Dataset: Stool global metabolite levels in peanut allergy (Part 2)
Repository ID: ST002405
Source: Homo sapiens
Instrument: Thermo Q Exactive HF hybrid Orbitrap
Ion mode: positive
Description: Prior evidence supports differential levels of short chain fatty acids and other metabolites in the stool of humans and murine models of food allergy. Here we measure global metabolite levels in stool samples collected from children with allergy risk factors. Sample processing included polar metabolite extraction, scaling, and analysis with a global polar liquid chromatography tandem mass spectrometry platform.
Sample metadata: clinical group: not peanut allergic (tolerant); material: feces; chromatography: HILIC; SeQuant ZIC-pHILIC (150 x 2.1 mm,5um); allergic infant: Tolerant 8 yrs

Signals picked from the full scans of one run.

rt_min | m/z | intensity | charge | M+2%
4.86 | 319.1272 | 2.1e5 | - | -
4.86 | 226.1079 | 2.0e5 | - | -
4.86 | 459.1498 | 1.9e5 | - | -
4.86 | 224.1289 | 1.7e5 | - | -
4.86 | 190.0868 | 1.6e5 | - | -
4.86 | 215.0922 | 1.5e5 | - | -
4.88 | 250.1284 | 6.6e5 | - | -
4.88 | 238.1078 | 4.7e5 | - | -
4.88 | 218.1024 | 3.5e5 | - | -
4.88 | 157.0977 | 2.1e5 | - | -
4.88 | 459.1463 | 1.8e5 | - | -
4.88 | 213.1488 | 1.4e5 | - | -
4.90 | 250.1290 | 6.3e5 | - | -
4.90 | 236.0958 | 2.7e5 | - | -
4.90 | 269.1760 | 2.6e5 | 1 | -
4.90 | 258.1438 | 2.5e5 | - | -
4.90 | 282.1349 | 2.0e5 | - | -
4.90 | 128.1076 | 1.8e5 | - | -
4.90 | 189.1238 | 1.7e5 | - | -
4.94 | 457.1339 | 3.7e5 | - | -
4.94 | 75.0448 | 3.4e5 | - | -
4.94 | 217.1185 | 3.3e5 | - | -
4.96 | 231.1599 | 1.8e5 | - | -
4.96 | 302.1483 | 1.6e5 | - | -
4.98 | 273.0979 | 4.1e5 | - | -
4.98 | 167.0820 | 3.7e5 | 1 | -
4.98 | 238.1083 | 2.9e5 | - | -
5.00 | 154.0867 | 8.1e5 | - | -
5.00 | 193.1228 | 3.7e5 | - | -
5.00 | 269.1735 | 2.9e5 | - | -
5.00 | 128.0539 | 2.7e5 | - | -
5.00 | 202.1078 | 2.4e5 | - | -
5.00 | 80.0631 | 2.4e5 | - | -
5.00 | 236.0960 | 1.6e5 | - | -
5.02 | 225.1237 | 8.2e5 | - | -
5.02 | 258.1460 | 3.2e5 | - | -
5.02 | 273.0956 | 3.2e5 | - | -
5.02 | 162.1128 | 2.8e5 | - | -
5.02 | 237.0861 | 2.7e5 | - | -
5.02 | 126.0555 | 2.7e5 | - | -
